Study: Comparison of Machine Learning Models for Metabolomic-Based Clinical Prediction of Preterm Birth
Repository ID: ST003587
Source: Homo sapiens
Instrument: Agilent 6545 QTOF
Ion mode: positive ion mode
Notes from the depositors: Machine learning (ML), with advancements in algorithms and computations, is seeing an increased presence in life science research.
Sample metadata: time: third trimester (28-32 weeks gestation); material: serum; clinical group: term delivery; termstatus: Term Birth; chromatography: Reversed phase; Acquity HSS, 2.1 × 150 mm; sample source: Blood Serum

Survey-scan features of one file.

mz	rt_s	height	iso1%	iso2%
490.868	51	8.5e2	-	-
750.790	51	5.9e2	-	-
284.909	52	1.2e3	-	-
546.829	52	1.0e3	-	-
354.893	52	9.6e2	-	-
614.815	52	8.9e2	-	-
682.803	52	8.7e2	-	-
548.825	52	5.9e2	-	-
234.893	52	5.6e2	-	-
616.813	52	5.3e2	-	-
286.906	52	4.3e2	-	-
232.896	52	1.7e3	-	-
410.854	52	1.5e3	-	-
191.040	52	1.4e3	-	-
478.842	52	1.3e3	-	-
412.851	52	9.5e2	-	-
480.839	52	5.9e2	-	-
342.867	52	1.4e3	-	-
134.018	52	9.0e2	-	-
402.823	52	8.8e2	-	-
274.880	52	8.3e2	-	-
206.894	53	2.4e3	-	-
208.890	53	1.3e3	-	-
400.825	53	8.2e2	-	-
177.134	53	8.1e2	-	-
298.064	53	7.4e2	-	-
225.033	53	6.0e2	-	-
276.877	53	5.8e2	-	-
287.243	53	5.2e2	-	-
156.042	53	1.1e3	-	-
137.070	53	6.5e2	-	-
164.029	53	5.5e2	-	-
219.026	53	1.2e3	-	-
138.906	54	6.4e2	-	-
488.653	54	5.1e2	-	-
548.609	54	4.7e2	-	-
372.736	54	1.0e3	-	-
383.115	54	1.8e3	-	-
164.126	54	1.1e3	-	-
430.695	54	9.0e2	-	-
96.922	54	8.6e2	-	-
370.739	54	6.0e2	-	-
494.841	54	5.2e2	-	-
490.650	54	5.1e2	-	-
194.102	54	5.1e2	-	-
254.823	55	2.0e3	-	-
196.865	55	1.5e3	-	-
94.065	55	1.4e3	-	-
314.778	55	1.3e3	-	-
374.733	55	1.0e3	-	-
193.155	55	1.0e3	-	-
156.042	55	9.7e2	-	-
432.692	55	9.1e2	-	-
106.086	55	8.5e2	-	-
316.775	55	7.6e2	-	-
378.924	55	7.2e2	-	-
249.106	55	6.6e2	-	-
376.927	55	6.5e2	-	-
231.144	55	6.4e2	-	-
173.114	55	5.6e2	-	-
200.858	55	4.6e2	-	-
434.688	55	4.6e2	-	-
140.903	55	4.5e2	-	-
189.134	55	4.3e2	-	-
492.844	55	4.1e2	-	-
98.919	55	4.1e2	-	-
184.094	55	2.5e3	-	-
141.068	55	1.4e3	-	-
258.817	55	1.2e3	-	-
152.022	55	1.1e3	-	-
82.944	55	1.0e3	-	-
312.781	55	8.5e2	-	-
60.055	55	8.0e2	-	-
316.110	55	6.6e2	-	-
396.007	55	5.3e2	-	-
198.862	55	1.4e3	-	-
160.036	55	1.2e3	-	-
340.046	55	1.1e3	-	-
169.058	55	9.8e2	-	-
154.058	55	6.0e2	-	-
178.107	56	1.9e3	-	-
318.968	56	1.1e3	-	-
170.079	56	1.1e3	-	-
139.087	56	6.8e2	-	-
231.042	56	6.6e2	-	-
182.058	56	1.4e3	-	-
237.051	56	1.3e3	-	-
261.011	56	1.0e3	-	-
320.966	56	7.0e2	-	-
187.155	56	6.4e2	-	-
150.112	56	4.4e2	-	-
74.097	56	2.3e3	-	-
257.160	56	1.3e3	-	-
219.170	57	2.1e3	-	-
140.105	57	5.4e2	-	-
183.161	57	4.9e2	-	-
247.201	57	4.4e2	-	-
261.217	57	1.6e3	-	-
228.170	57	1.5e3	-	-
291.191	57	1.2e3	-	-
227.188	57	4.5e2	-	-
287.195	57	4.4e2	-	-
218.156	58	9.6e2	-	-
214.141	58	1.1e3	-	-
365.299	58	7.4e2	-	-
251.196	58	6.1e2	-	-
217.158	58	4.6e2	-	-
116.107	58	1.5e3	-	-
153.102	58	1.3e3	-	-
143.118	58	9.3e2	-	-
110.071	58	9.2e2	-	-
86.096	58	6.4e2	-	-
270.957	58	6.2e2	-	-
156.100	58	5.5e2	-	-
278.159	58	5.5e2	-	-
178.143	58	5.1e2	-	-
158.092	58	4.9e2	-	-
191.139	58	3.9e2	-	-
102.127	59	2.6e3	-	-
302.129	59	1.1e3	-	-
204.123	59	9.5e2	-	-
176.128	59	8.8e2	-	-
188.128	59	8.6e2	-	-
99.092	59	7.3e2	-	-
346.120	59	7.0e2	-	-
110.060	59	6.9e2	-	-
311.195	59	5.5e2	-	-
156.138	59	4.7e2	-	-
162.050	59	4.6e2	-	-
178.086	59	4.0e2	-	-
155.118	59	3.9e2	-	-
190.143	59	3.8e2	-	-
158.118	59	2.4e3	-	-
276.216	59	2.2e3	-	-
186.112	59	2.0e3	-	-
146.091	59	1.3e3	-	-
208.069	59	1.1e3	-	-
240.084	59	8.2e2	-	-
184.107	59	7.5e2	-	-
282.119	59	7.2e2	-	-
191.077	59	6.7e2	-	-
130.122	59	6.5e2	-	-
162.076	59	6.0e2	-	-
222.133	59	5.3e2	-	-
208.094	59	4.9e2	-	-
299.195	59	4.3e2	-	-
215.175	59	4.3e2	-	-
206.139	59	4.0e2	-	-
172.133	59	4.0e2	-	-
263.109	59	4.0e2	-	-
93.055	59	3.9e2	-	-
208.154	59	1.0e3	-	-
205.048	59	8.5e2	-	-
187.108	59	6.4e2	-	-
102.091	59	6.1e2	-	-
337.146	59	5.6e2	-	-
309.130	59	4.4e2	-	-
186.149	59	4.2e2	-	-
219.083	60	1.8e3	-	-
291.104	60	1.7e3	-	-
152.069	60	1.7e3	-	-
164.123	60	5.7e2	-	-
176.092	60	5.3e2	-	-
249.095	60	5.1e2	-	-
291.068	60	5.0e2	-	-
228.084	60	4.5e2	-	-
198.112	60	4.0e2	-	-
147.076	60	2.4e3	-	-
280.138	60	1.9e3	-	-
120.065	60	1.3e3	-	-
180.101	60	1.2e3	-	-
262.128	60	1.1e3	-	-
142.047	60	7.0e2	-	-
305.119	60	6.8e2	-	-
215.139	60	6.5e2	-	-
209.090	60	5.8e2	-	-
245.074	60	5.4e2	-	-
194.117	60	4.5e2	-	-
179.081	60	3.9e2	-	-
157.097	60	3.9e2	-	-
123.092	60	9.1e2	-	-
90.055	60	5.4e2	-	-
211.108	60	3.8e2	-	-
143.081	61	1.5e3	-	-
129.066	61	6.8e2	-	-
226.068	61	4.4e2	-	-
171.076	61	4.1e2	-	-
164.091	61	4.1e2	-	-
149.100	61	8.0e2	-	-
234.097	61	5.0e2	-	-
128.070	61	7.9e2	-	-
241.154	61	7.0e2	-	-
174.116	61	5.8e2	-	-
172.040	61	4.2e2	-	-
126.055	62	2.1e3	-	-
184.057	62	1.3e3	-	-
213.123	62	1.1e3	-	-
260.113	62	9.7e2	-	-
70.065	62	9.3e2	-	-
230.063	62	9.2e2	-	-
